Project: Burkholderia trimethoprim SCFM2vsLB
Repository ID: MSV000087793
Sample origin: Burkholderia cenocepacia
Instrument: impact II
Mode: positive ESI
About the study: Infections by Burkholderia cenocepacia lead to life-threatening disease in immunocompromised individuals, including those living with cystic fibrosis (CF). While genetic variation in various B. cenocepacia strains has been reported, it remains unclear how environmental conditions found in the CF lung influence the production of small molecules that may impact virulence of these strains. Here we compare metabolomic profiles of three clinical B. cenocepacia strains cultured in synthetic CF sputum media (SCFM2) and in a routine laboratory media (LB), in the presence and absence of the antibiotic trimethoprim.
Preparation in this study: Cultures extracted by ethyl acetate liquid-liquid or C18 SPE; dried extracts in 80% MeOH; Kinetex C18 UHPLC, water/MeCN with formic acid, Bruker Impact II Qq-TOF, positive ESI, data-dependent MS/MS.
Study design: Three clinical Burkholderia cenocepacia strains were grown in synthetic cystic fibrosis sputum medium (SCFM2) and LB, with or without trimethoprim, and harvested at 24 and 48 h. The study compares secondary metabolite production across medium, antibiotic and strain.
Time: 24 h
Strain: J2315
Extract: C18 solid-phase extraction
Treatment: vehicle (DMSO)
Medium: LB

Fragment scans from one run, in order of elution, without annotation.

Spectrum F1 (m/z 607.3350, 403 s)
607.334;187
594.323;79
464.216;22
399.203;26
376.223;54
365.219;66
337.224;143
252.134;45
245.130;46
230.114;1000
213.160;104
185.166;115
136.076;98
70.065;222

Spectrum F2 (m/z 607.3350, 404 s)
607.333;204
594.323;74
464.219;30
365.219;58
337.223;138
252.134;60
230.114;1000
213.087;96
185.166;87
136.076;130
70.066;180

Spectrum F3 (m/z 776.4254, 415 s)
776.424;453
725.419;348
626.350;51
583.324;133
455.266;63
395.267;56
245.114;1000
197.128;58
101.072;43
70.065;89

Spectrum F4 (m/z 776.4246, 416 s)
776.424;324
725.418;238
626.351;50
583.324;87
527.285;27
455.267;44
395.266;67
342.181;64
331.162;76
245.114;1000
242.151;22
230.114;152
215.140;28
197.128;65
86.097;37
70.066;89

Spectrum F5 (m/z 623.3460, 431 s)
623.344;1000
540.008;400
474.745;115
171.150;573
70.065;219

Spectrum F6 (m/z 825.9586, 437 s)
725.418;492
626.352;100
583.324;230
496.314;60
455.265;79
395.266;113
367.271;42
344.182;1000
331.162;181
296.198;196
230.115;286
229.118;114
227.104;421
199.108;136
70.066;91

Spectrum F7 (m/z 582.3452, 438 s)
553.334;107
310.213;96
244.129;1000
227.103;41
183.150;98
147.077;156
127.088;47
70.065;155

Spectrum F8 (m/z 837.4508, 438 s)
344.182;500
230.114;1000
197.129;211
119.083;152

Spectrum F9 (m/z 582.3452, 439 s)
582.341;87
553.334;115
244.129;1000
227.103;55
211.145;91
147.076;190
127.088;46
70.066;201

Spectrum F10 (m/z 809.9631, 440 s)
809.964;309
360.193;1000
200.139;51
195.113;29
70.065;55

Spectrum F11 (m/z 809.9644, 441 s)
809.960;274
360.192;1000
263.139;226
200.140;31
70.065;34

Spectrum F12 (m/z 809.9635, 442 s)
809.961;285
360.192;1000
263.140;207
70.065;48

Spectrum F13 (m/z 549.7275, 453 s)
549.730;44
337.224;76
261.008;216
245.129;94
230.114;1000
213.088;85
183.150;80
70.066;215

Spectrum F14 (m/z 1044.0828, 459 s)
1044.083;995
827.428;180
583.322;122
373.172;54
245.114;1000

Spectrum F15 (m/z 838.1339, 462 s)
838.134;606
583.325;103
342.182;68
245.114;1000
101.071;48
70.066;65

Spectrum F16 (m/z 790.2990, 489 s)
790.296;487
302.150;55
261.008;295
229.155;1000
199.025;51
155.082;252
70.066;69

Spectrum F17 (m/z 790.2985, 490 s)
790.297;434
284.140;53
261.008;294
229.155;1000
199.025;47
155.082;222
70.066;83

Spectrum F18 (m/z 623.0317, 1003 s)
540.004;1000
393.970;837
289.944;253
